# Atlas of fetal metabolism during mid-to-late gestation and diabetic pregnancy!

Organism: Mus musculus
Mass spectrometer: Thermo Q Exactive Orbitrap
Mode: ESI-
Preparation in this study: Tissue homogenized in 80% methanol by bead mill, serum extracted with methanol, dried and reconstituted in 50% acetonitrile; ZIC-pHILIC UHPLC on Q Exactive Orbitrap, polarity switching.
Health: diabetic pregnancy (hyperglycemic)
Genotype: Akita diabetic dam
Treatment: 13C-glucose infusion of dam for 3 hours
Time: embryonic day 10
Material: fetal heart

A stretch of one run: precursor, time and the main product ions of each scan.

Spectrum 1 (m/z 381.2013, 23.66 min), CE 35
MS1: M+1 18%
87.0436 21
129.8684 3
193.1328 7
237.0987 4
237.1230 100
237.1480 4
363.1158 4
370.8297 3

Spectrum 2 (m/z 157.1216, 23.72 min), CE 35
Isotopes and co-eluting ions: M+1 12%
77.0664 2
90.9696 6
113.0587 10
152.9955 2
157.1217 100

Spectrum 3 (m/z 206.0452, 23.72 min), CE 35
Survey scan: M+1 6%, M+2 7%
79.9560 5
166.0527 100

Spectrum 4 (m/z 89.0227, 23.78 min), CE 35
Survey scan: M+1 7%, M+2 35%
59.0124 3
64.9927 2
71.0122 5
71.0452 3
73.0097 5
89.0227 100

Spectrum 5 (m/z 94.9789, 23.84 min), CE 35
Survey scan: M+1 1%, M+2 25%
76.9684 100
94.9789 81

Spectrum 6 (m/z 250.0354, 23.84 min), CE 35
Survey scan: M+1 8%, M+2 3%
79.9556 3
166.0526 100

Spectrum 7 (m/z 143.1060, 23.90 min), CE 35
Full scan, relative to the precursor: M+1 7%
66.0069 3
78.9986 5
99.0433 14
99.0803 5
115.0388 3
116.9365 3
143.1060 100

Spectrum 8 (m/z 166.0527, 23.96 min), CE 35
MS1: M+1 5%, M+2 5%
68.9941 7
79.9557 38
80.9635 3
122.9659 2
166.0526 100

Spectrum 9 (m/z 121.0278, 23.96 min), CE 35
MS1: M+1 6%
93.0331 13
94.9913 14
121.0277 100

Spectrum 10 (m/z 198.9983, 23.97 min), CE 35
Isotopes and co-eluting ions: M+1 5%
58.9923 21
68.9942 27
128.9951 100
146.9860 16

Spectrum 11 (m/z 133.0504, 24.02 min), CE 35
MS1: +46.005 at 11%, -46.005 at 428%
77.9463 14
133.0504 100

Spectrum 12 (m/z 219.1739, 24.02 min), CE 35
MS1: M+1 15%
219.0909 1
219.1142 1
219.1740 100
219.2097 1
219.2706 1

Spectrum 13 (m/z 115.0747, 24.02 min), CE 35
56.8916 4
59.0122 7
64.8865 4
65.0378 4
68.9942 6
71.0122 100
71.0486 13
87.0546 5
115.0747 69

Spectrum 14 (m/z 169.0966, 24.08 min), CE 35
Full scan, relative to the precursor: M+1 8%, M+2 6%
52.0174 2
66.0332 3
71.0121 8
125.0952 6
140.0694 2
169.0966 100

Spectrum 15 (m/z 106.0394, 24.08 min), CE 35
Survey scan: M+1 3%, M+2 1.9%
55.9655 39
61.7613 38
64.7137 47
96.8409 47
106.0395 100

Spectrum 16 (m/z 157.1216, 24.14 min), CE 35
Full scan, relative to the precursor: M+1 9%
90.9694 2
95.0480 3
97.0644 3
102.8598 2
111.8755 2
113.0592 11
134.9719 3
154.1850 2
157.1218 100

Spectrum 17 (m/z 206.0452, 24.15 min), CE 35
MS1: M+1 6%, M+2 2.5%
79.9555 7
166.0526 100
188.9374 4

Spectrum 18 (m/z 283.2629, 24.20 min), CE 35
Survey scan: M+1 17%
265.2515 1
283.2629 100

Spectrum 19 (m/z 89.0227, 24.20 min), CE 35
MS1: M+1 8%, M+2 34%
55.3290 3
57.0397 3
60.7133 3
65.6524 3
89.0227 100

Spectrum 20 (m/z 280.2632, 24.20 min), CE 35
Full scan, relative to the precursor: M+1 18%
58.0282 100
58.0310 21
120.9851 20
274.7264 29
280.2621 96

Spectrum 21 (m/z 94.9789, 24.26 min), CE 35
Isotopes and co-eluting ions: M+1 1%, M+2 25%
76.9684 100
94.9789 83

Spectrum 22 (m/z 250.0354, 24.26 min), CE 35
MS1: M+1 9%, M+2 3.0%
79.9557 3
137.0227 3
166.0526 100

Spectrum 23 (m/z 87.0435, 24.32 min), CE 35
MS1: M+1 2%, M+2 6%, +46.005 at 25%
51.0738 2
56.9743 4
83.8748 3
87.0435 100

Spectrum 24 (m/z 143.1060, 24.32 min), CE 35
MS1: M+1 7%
78.9983 10
81.9415 4
99.0434 18
99.0801 6
143.1059 100

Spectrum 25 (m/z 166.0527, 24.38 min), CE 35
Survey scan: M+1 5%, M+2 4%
68.9941 6
79.9557 38
80.9635 3
122.9657 2
166.0526 100

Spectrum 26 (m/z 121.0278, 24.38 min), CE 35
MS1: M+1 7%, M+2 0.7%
68.0534 2
91.1058 2
93.0330 13
94.9914 7
121.0278 100

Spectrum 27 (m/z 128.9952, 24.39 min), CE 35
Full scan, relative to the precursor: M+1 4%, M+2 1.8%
58.9923 75
59.0124 4
68.9941 65
85.0278 12
128.9951 100

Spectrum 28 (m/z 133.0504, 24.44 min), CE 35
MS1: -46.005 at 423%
68.9941 17
76.9159 11
100.1353 17
121.1435 13
133.0501 100

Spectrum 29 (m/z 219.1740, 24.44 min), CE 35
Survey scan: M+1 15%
219.0962 1
219.1146 1
219.1389 1
219.1740 100
219.2193 1
219.2635 1

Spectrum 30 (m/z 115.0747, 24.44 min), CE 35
68.9943 10
71.0122 100
71.0484 10
97.1337 4
115.0748 79

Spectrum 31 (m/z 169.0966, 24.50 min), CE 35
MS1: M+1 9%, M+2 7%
71.0121 7
125.0952 5
142.1220 4
163.8182 2
169.0965 100

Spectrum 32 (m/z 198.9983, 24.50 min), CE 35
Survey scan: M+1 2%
58.9923 22
68.9942 26
128.9951 100
146.9860 15

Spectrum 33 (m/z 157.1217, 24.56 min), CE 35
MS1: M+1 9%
68.0472 2
90.9697 4
113.0592 13
134.9712 2
157.1218 100

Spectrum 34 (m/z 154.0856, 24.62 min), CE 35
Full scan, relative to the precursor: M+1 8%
57.2549 4
64.6798 4
69.5281 5
82.8074 5
111.4272 5
127.0240 5
154.0857 100

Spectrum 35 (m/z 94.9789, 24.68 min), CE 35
76.9684 100
94.9789 83

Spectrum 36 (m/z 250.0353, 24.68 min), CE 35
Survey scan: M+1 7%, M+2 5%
79.9559 4
166.0526 100

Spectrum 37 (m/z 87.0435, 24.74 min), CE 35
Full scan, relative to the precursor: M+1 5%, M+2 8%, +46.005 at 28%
51.3063 2
54.7869 3
65.5261 3
73.1583 3
75.5137 3
79.3360 3
87.0435 100

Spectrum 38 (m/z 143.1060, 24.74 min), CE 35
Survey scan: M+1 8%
78.9985 6
99.0435 20
143.1060 100

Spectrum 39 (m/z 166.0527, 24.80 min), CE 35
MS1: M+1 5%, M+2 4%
68.9942 6
79.9557 37
80.9635 3
122.9660 3
140.9763 1
166.0526 100

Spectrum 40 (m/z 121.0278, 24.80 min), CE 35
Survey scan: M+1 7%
93.0329 16
94.9913 8
121.0278 100

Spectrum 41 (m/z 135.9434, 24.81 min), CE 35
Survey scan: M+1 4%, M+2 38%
109.9404 100
135.9434 70

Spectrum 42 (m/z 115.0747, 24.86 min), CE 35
59.0124 4
68.9942 12
71.0123 100
71.0487 17
82.1045 4
98.0233 4
102.9127 4
115.0747 64

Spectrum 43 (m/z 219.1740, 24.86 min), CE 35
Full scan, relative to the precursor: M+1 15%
219.0805 1
219.1142 1
219.1397 1
219.1741 100
219.2188 1
219.2558 1

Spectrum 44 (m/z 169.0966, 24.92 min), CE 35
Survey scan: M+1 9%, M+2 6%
71.0122 7
82.0278 2
125.0955 5
142.1212 2
169.0965 100

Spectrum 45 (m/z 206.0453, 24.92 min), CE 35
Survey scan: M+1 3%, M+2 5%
79.9556 7
166.0527 100

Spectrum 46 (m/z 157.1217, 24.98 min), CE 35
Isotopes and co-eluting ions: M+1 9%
90.9697 4
113.0591 9
113.0951 2
157.1217 100

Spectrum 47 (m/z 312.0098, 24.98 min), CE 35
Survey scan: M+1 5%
79.9556 6
166.0526 100
266.1622 3

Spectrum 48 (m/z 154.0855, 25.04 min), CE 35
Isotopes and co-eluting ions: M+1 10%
50.0770 5
52.9599 5
55.9320 4
60.0217 4
85.0028 6
110.0589 4
127.0245 12
127.0747 5
154.0856 100

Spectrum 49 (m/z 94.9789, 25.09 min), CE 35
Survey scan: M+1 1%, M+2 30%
76.9684 100
94.9789 80

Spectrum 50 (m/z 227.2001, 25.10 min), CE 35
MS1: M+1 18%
63.9382 3
73.0280 5
128.9381 5
135.8235 3
137.9389 3
227.2001 100

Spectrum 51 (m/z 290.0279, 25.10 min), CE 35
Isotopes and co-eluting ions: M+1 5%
63.9180 6
74.0985 5
75.9751 5
94.0722 6
116.1199 6
158.0726 6
166.0526 100

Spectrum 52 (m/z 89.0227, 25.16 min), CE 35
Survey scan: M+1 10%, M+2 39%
59.0124 4
71.0123 5
73.0098 5
82.9681 3
89.0227 100

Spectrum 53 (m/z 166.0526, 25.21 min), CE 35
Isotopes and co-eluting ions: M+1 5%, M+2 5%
68.9941 6
79.9556 38
80.9634 4
122.9659 2
166.0525 100

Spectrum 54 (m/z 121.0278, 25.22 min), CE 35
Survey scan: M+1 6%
50.0148 2
52.0115 2
93.0328 15
94.9912 7
100.8861 2
121.0277 100

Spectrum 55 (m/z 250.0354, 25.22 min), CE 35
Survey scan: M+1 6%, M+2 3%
166.0526 100

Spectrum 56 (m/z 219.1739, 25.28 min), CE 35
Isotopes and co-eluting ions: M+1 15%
219.1146 1
219.1301 1
219.1740 100
219.2586 1

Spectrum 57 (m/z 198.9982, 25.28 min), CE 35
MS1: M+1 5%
58.9923 23
68.9941 25
128.9951 100
146.9858 13

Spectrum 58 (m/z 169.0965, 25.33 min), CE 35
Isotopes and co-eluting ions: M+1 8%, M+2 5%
50.0160 1
68.0124 2
71.0122 6
82.0279 2
125.0958 3
126.0900 2
140.0699 3
152.1057 2
169.0965 100

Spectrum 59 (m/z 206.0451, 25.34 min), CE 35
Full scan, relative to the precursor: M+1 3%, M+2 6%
79.9555 7
166.0526 100

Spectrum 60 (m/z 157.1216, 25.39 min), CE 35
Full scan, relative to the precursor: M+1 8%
59.0123 2
90.9694 6
113.0592 14
113.0956 3
142.9039 2
157.1217 100

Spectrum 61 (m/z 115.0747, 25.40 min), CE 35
68.9941 10
71.0122 100
71.0485 14
115.0748 78

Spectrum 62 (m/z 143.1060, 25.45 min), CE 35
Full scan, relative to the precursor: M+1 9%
73.0276 5
78.9985 7
99.0434 20
143.1058 100

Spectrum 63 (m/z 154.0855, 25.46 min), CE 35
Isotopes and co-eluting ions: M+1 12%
85.0028 9
127.0246 20
154.0859 100

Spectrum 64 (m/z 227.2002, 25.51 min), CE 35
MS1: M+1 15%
59.0122 3
101.9279 4
107.9442 3
128.9384 7
210.0501 4
227.2000 100

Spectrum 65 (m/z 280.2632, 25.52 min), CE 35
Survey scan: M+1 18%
51.0134 18
55.9544 17
58.0284 44
72.9254 16
106.0364 17
241.8531 20
280.2625 100

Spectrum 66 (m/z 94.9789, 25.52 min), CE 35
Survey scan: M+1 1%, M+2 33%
76.9684 100
94.9789 79

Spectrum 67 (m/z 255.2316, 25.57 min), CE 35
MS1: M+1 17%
166.0530 3
255.2315 100

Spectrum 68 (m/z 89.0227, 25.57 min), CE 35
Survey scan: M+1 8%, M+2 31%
59.0121 5
60.9345 3
89.0228 100

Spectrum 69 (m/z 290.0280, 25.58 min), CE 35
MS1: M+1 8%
59.2762 6
71.8644 6
73.3551 7
91.2409 11
93.1711 7
137.6365 8
153.8254 8
154.1667 6
166.0526 100
198.3000 8

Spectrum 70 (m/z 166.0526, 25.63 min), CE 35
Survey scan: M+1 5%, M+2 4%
68.9942 5
79.9556 39
80.9634 3
122.9657 2
166.0525 100

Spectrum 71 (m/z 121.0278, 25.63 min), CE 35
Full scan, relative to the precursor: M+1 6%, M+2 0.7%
73.9679 2
81.9696 2
93.0330 16
94.0283 3
94.9912 4
109.0109 2
121.0278 100

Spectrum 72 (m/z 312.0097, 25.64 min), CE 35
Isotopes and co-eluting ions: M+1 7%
79.9559 5
166.0526 100

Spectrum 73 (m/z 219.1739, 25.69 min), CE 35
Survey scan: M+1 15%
219.0843 1
219.1146 1
219.1306 1
219.1740 100
219.2511 1

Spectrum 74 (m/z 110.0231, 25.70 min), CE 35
66.4595 69
76.4854 75
83.0492 100
88.0213 73
103.5348 92

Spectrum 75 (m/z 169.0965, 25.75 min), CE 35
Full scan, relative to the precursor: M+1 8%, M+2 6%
68.0125 2
71.0123 9
79.0758 2
81.9514 2
82.0277 2
125.0954 4
140.0706 2
142.1222 2
166.1237 2
169.0965 100

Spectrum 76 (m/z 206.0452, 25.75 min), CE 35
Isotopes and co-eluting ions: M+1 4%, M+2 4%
79.9556 7
166.0527 100

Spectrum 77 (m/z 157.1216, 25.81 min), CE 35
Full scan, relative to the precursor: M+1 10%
59.0119 3
63.0523 2
90.9696 7
113.0593 11
157.1217 100

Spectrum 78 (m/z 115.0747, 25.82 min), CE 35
59.0121 3
68.9942 9
71.0122 100
71.0486 17
113.0075 4
115.0749 48

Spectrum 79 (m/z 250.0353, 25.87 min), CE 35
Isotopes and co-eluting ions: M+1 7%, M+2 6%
79.9556 4
166.0526 100

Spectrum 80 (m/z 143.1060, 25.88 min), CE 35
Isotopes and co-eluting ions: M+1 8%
59.0121 4
78.9983 8
99.0437 20
143.1059 100

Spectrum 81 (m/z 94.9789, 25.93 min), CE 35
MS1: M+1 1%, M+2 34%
76.9684 100
94.9789 84

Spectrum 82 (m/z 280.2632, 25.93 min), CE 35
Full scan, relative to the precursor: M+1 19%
58.0282 100
157.8618 24
207.8209 26
280.2614 98

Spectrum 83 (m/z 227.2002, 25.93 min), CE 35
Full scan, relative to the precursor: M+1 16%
56.0101 3
61.0369 2
73.0277 6
117.9658 3
135.8757 3
150.9010 3
227.2002 100

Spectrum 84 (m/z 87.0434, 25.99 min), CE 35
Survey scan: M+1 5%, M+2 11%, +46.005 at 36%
51.1093 3
66.4493 3
69.2361 3
74.7384 3
77.7656 3
87.0435 100

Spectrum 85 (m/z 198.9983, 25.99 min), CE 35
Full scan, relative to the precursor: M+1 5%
58.9923 20
68.9941 26
128.9951 100
146.9859 13

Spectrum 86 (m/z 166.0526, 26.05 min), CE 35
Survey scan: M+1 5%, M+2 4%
68.9941 5
79.9556 35
80.9635 3
122.9654 2
166.0525 100

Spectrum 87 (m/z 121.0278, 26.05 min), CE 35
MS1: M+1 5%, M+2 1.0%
93.0329 17
94.9912 5
121.0278 100

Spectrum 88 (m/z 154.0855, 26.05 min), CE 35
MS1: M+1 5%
58.0572 5
59.9523 5
85.0025 7
110.8769 7
127.0248 32
154.0855 100

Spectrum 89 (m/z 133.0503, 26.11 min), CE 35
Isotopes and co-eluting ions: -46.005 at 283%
124.0176 11
133.0500 100

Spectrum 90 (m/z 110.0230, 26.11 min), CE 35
54.3004 87
58.0757 72
64.8795 100
81.7611 80
101.9624 88

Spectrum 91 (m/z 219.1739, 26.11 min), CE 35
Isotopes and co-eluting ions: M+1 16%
219.0854 1
219.1141 1
219.1302 1
219.1380 1
219.1740 100
219.2500 1

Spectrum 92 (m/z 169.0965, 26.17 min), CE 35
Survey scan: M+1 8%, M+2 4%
66.0333 3
68.0126 2
71.0123 9
82.0283 2
84.0135 1
125.0955 4
140.0699 3
142.0854 2
169.0965 100

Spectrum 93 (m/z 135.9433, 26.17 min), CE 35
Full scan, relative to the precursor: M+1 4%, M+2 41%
78.9573 3
109.9404 100
135.9434 73

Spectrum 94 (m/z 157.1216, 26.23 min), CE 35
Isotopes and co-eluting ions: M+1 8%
85.0640 2
90.9697 4
99.0439 2
113.0591 12
113.0954 3
157.1217 100

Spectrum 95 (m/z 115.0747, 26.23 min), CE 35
68.9943 8
71.0122 100
71.0487 15
115.0747 62

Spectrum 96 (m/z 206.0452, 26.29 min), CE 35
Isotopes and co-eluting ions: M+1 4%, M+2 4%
79.9556 7
166.0527 100

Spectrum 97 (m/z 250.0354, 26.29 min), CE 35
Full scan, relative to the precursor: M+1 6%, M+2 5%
166.0526 100

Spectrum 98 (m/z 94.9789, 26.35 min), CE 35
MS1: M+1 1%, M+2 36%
76.9684 100
94.9789 80

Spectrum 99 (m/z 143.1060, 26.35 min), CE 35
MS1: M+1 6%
78.9984 8
99.0436 17
99.0797 6
143.1060 100

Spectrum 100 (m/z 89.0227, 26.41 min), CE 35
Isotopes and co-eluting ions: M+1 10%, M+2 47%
55.0042 4
59.0122 7
73.0099 5
87.0073 4
89.0228 100

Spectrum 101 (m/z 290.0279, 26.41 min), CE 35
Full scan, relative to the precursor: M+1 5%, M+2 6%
53.2749 5
58.8301 4
81.6946 4
89.6902 6
91.2447 7
117.1615 5
166.0525 100
174.5387 5
182.1381 5
261.9971 5

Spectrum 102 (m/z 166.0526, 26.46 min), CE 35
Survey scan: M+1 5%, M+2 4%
68.9942 5
79.9557 36
80.9635 3
122.9658 2
166.0526 100

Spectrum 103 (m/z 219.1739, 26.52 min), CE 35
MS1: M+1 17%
219.0960 1
219.1140 1
219.1298 1
219.1741 100
219.2085 1
219.2592 1

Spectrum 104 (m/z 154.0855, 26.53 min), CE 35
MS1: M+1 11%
58.0412 4
61.0374 5
85.0027 19
127.0240 19
154.0856 100

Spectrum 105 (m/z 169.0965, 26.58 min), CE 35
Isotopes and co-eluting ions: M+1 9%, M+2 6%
57.0392 1
66.0333 2
68.0127 2
71.0122 8
81.9515 2
87.8765 2
125.0954 3
140.0689 2
142.1220 2
169.0965 100

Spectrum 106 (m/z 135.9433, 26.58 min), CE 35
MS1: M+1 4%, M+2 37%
109.9404 100
135.9433 73

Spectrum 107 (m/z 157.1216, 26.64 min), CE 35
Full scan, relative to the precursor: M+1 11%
90.9695 6
113.0591 9
157.1218 100

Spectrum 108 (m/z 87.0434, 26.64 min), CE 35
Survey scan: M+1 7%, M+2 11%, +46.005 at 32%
50.4157 3
57.7494 4
61.7042 4
64.3568 3
77.5930 4
87.0435 100

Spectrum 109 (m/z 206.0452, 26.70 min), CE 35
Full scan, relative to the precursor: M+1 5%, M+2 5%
79.9555 7
166.0526 100

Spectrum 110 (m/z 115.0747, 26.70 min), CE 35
59.0124 6
68.9944 10
71.0123 100
71.0488 9
87.0551 7
111.1166 4
115.0748 65

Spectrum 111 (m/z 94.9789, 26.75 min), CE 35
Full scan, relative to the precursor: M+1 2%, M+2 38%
76.9684 100
94.9789 81

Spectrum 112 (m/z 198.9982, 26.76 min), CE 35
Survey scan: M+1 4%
58.9923 23
68.9941 26
128.9951 100
146.9858 13

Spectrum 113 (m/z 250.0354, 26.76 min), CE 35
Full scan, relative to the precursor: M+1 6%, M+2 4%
79.9557 3
166.0526 100

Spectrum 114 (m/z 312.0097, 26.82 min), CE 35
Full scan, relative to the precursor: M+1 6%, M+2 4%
79.9557 6
166.0527 100

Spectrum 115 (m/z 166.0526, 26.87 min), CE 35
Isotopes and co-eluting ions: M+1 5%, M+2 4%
68.9941 4
79.9556 34
80.9635 3
122.9656 2
166.0526 100

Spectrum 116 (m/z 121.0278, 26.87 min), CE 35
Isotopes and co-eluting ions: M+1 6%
84.0638 2
93.0327 20
94.9914 2
121.0277 100

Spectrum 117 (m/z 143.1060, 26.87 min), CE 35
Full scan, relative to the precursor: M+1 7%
78.9984 9
99.0435 22
143.1060 100

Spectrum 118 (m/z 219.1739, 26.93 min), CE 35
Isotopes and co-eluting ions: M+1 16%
219.0967 1
219.1146 1
219.1740 100
219.2105 1
219.2173 1
219.2633 1
